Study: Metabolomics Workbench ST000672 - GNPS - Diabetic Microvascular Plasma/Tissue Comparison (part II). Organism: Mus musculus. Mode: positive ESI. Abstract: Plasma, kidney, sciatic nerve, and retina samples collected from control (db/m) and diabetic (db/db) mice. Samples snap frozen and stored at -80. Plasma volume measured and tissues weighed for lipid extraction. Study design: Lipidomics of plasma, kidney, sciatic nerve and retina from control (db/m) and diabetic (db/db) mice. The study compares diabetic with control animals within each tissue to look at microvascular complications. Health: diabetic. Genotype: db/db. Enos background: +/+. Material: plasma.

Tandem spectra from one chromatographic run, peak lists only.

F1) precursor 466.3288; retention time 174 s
strong (>30%): 294.310 466.324
medium (5-30%): 312.332 326.973 449.372
weak (<5%): 100.108 312.320 392.284 392.304 449.264

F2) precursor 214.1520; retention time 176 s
strong (>30%): 113.033 155.083 197.126 214.151
medium (5-30%): 69.963 85.042 113.066 127.083 127.099 154.089 197.140
weak (<5%): 131.084 172.104 172.115

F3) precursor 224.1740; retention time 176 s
strong (>30%): 123.054 224.174
medium (5-30%): 99.055 123.049 141.099 150.027 164.125 165.055 165.104 182.129
weak (<5%): 93.071

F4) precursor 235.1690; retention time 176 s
strong (>30%): 235.168
medium (5-30%): 157.017 179.105 218.108
weak (<5%): 57.070 57.079 152.119

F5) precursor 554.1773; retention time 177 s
strong (>30%): 355.071 371.101
medium (5-30%): 207.033 223.063 266.999 281.052 297.078 445.131 537.143 537.439 554.177
weak (<5%): 341.021

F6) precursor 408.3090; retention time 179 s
strong (>30%): 221.174 250.178 408.309
medium (5-30%): 81.019 149.024 164.105 167.031 178.118 192.136 206.148 220.167 248.157 266.171 362.301 391.287 406.294
weak (<5%): 94.029 136.075 249.199 391.270

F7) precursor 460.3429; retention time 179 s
strong (>30%): 195.137 387.248 443.318 460.343
medium (5-30%): 149.136 151.150 167.145 331.184 387.286 425.324
weak (<5%): 109.098 139.084 400.282

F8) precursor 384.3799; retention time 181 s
strong (>30%): 102.130 324.228 367.357
medium (5-30%): 59.065 88.114 121.065 123.117 227.127 255.128 288.930 297.169 323.224 349.317 366.285 367.322 384.377
weak (<5%): 134.107 255.113 288.943 293.158

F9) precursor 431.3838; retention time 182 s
strong (>30%): 431.387
medium (5-30%): 173.135 228.196 244.194 312.301
weak (<5%): 81.068 83.085 97.068 163.145 191.147 209.152 209.180 226.183 311.287 326.967 396.379

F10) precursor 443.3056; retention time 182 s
strong (>30%): 323.227
medium (5-30%): 309.211 341.240 383.253 383.279

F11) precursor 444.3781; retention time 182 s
strong (>30%): 59.064 444.382
medium (5-30%): 323.227 324.229 384.247
weak (<5%): 100.113 309.215 310.209 315.180 427.306

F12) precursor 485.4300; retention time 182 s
strong (>30%): 100.114 485.432
medium (5-30%): 307.253 323.227 324.233 384.255
weak (<5%): 83.087 384.304 425.229 425.273

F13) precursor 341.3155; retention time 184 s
strong (>30%): 323.225
medium (5-30%): 59.063 229.039 341.313
weak (<5%): 88.111

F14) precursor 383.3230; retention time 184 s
strong (>30%): 323.225

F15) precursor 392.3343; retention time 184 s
strong (>30%): 149.023 150.027
medium (5-30%): 167.033 168.040 234.207 262.154 271.941 279.158 280.158 351.309 392.340
weak (<5%): 254.991

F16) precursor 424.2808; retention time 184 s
strong (>30%): 323.227
medium (5-30%): 239.149 364.254 383.265 424.279
weak (<5%): 341.234

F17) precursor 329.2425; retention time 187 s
strong (>30%): 329.242
medium (5-30%): 98.985 174.993 176.987 252.997
weak (<5%): 80.973 95.084 250.999 255.123 311.201 312.300

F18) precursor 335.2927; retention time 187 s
strong (>30%): 149.023
medium (5-30%): 137.143 318.294
weak (<5%): 252.127

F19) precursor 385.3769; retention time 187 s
strong (>30%): 324.325 325.231 385.374
medium (5-30%): 59.063 157.100 323.240 324.225 326.169

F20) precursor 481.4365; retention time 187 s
strong (>30%): 259.130 440.328 481.438
medium (5-30%): 59.061 231.135 282.048 309.220 323.224 339.210 380.223 383.243 383.266 394.259 421.175 421.194 421.255 425.227
weak (<5%): 338.206 339.191 347.230

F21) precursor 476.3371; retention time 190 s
strong (>30%): 413.305 441.301 476.333
medium (5-30%): 135.079 137.095 177.128 219.139 367.225 385.239 423.291 459.302
weak (<5%): 163.074

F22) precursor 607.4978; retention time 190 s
strong (>30%): 323.225 607.496

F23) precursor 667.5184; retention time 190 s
strong (>30%): 667.518
medium (5-30%): 309.210 323.227 607.498
weak (<5%): 383.250 665.405

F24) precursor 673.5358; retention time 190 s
strong (>30%): 329.243 673.534
medium (5-30%): 367.282 613.500

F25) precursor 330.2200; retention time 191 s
strong (>30%): 91.055 149.023 205.085 313.147 313.191 330.221
medium (5-30%): 98.986 119.087 174.989
weak (<5%): 239.068

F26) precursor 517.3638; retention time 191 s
strong (>30%): 517.367
medium (5-30%): 59.064 339.210
weak (<5%): 59.075 338.207 457.246 457.308 499.383

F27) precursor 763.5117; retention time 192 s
strong (>30%): 653.502 763.521
medium (5-30%): 309.201 309.218 383.246 401.254 419.223 419.320 629.442 635.483 635.506 689.406 705.467 727.501 727.541 745.468
weak (<5%): 383.221 419.299 419.351 506.369 667.516 690.424 705.424 705.496

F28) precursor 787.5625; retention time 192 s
strong (>30%): 443.268 787.552
medium (5-30%): 184.073 309.211 383.249 653.510 667.517 727.545
weak (<5%): 323.228 401.251 635.487 635.509 646.498 667.548 727.424

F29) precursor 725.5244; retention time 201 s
strong (>30%): 725.523
medium (5-30%): 335.125 413.270 665.218 665.389 665.551 717.005
weak (<5%): 89.064 133.091 335.143 335.222 367.292 391.301 605.215 665.520

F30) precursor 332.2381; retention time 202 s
strong (>30%): 332.238
medium (5-30%): 88.116 98.985 119.089 149.061 271.940 297.190 315.144 315.175
weak (<5%): 91.057 92.056 100.041 100.111 105.034 142.083 149.024 150.027 151.028 185.121 207.032 223.068 253.003 296.920 297.257 297.282 315.196 315.242 315.249

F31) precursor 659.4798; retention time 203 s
strong (>30%): 659.482
medium (5-30%): 574.386 650.968
weak (<5%): 59.066 89.061 133.086 177.111 199.129 221.134 265.161 309.198 349.237 349.260 353.218 377.815 385.378 392.260 506.364 515.305 515.324 515.349 591.339 623.287 635.378 642.364 642.490 651.467 651.502

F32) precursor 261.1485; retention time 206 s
strong (>30%): 98.976 99.980 141.038 261.147
medium (5-30%): 140.004 140.017 141.003 143.020 158.999 159.025 159.037 160.003 160.045 200.056 201.068 201.101 202.947 219.909 220.062

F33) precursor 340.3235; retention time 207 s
strong (>30%): 323.294
medium (5-30%): 137.136 155.103 305.287
weak (<5%): 102.128 109.098 123.117 137.097

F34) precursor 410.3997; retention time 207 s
strong (>30%): 88.114 149.022 150.029 393.293
medium (5-30%): 100.115 132.139 151.026 184.075 280.163 281.165 323.209 326.218 350.253 375.354 393.167 393.321
weak (<5%): 151.151 168.036

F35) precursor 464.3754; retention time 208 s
strong (>30%): 74.098 464.379
medium (5-30%): 88.113 171.141 341.023 343.006 429.078 431.077 446.375
weak (<5%): 223.061 344.141 447.105

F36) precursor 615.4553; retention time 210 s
strong (>30%): 615.458
medium (5-30%): 177.112 606.943
weak (<5%): 59.067 71.088 89.062 133.089 146.094 221.128 301.141 429.400 481.206 495.221 555.174 555.258 571.307 607.435

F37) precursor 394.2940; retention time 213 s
strong (>30%): 149.024 150.027 151.028 394.292
medium (5-30%): 88.113 100.115 152.033 169.040 170.038 195.120 229.928 309.216 312.984 377.260 377.276 377.328
weak (<5%): 57.075 167.027 271.974 273.940 273.968 281.164 293.187 307.203 349.342 352.190 352.201 359.297

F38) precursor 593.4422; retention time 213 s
strong (>30%): 593.439
medium (5-30%): 133.086 576.422 584.931
weak (<5%): 89.059 89.066 123.120 175.097 177.108 177.117 221.140 309.192 341.336 353.229 413.262 413.285 421.332 489.290 558.396

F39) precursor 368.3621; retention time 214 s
strong (>30%): 59.064 368.358
medium (5-30%): 84.085 88.112 89.116 102.131 155.110 197.130 310.303 351.321
weak (<5%): 126.091 223.108 281.103 310.322

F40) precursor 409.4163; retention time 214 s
strong (>30%): 149.023 150.027 392.288
medium (5-30%): 100.113 167.035 168.037 279.158 280.165

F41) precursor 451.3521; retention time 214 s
strong (>30%): 451.350
medium (5-30%): 59.062 391.046
weak (<5%): 60.064 60.080 84.079 123.077 339.111 366.210 391.116 392.288 433.465

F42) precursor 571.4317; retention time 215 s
strong (>30%): 571.430
medium (5-30%): 413.269 447.974 562.917
weak (<5%): 59.062 88.114 89.069 133.086 177.112 329.275 385.364 509.153 511.223 536.344 563.416

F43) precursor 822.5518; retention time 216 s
strong (>30%): 822.548
medium (5-30%): 184.073 662.443
weak (<5%): 550.343 650.434 676.465 696.435 706.463

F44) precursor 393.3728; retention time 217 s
strong (>30%): 149.023 150.027 151.027
medium (5-30%): 71.087 167.034 168.038 169.038 280.163 281.165 376.268
weak (<5%): 57.074 121.034 262.152 263.152

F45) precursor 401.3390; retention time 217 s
strong (>30%): 88.115 149.100 341.103 383.340 384.282
medium (5-30%): 89.116 159.109 214.945 219.212 271.153 272.149 272.167 383.312

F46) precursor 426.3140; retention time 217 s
strong (>30%): 314.191 370.248 426.314
medium (5-30%): 100.114 243.103 258.130 299.167 355.229 409.336

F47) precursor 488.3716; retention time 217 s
strong (>30%): 313.176 370.250 426.309 471.334
medium (5-30%): 88.115 121.062 139.074 257.119 277.227 314.173 359.198 369.238 428.301 428.316 453.318 453.355 471.362
weak (<5%): 314.187

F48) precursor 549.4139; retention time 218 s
strong (>30%): 317.108 489.254 549.420
medium (5-30%): 204.984 273.116 377.127 414.760 540.906
weak (<5%): 160.992 177.118 335.128

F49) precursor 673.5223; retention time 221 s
strong (>30%): 392.256 673.528
medium (5-30%): 308.199 374.243 390.241 391.248

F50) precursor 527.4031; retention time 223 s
strong (>30%): 527.405
medium (5-30%): 59.065 327.964 363.230 369.264 435.999 467.270 467.372 474.449 518.893
weak (<5%): 59.059 88.110 89.119 100.119 101.106 101.114 102.127 133.087 137.069 184.068 373.943 467.310 509.172 510.321

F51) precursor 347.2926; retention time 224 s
strong (>30%): 98.989 221.153 227.009 288.173 330.005 330.013
medium (5-30%): 330.085
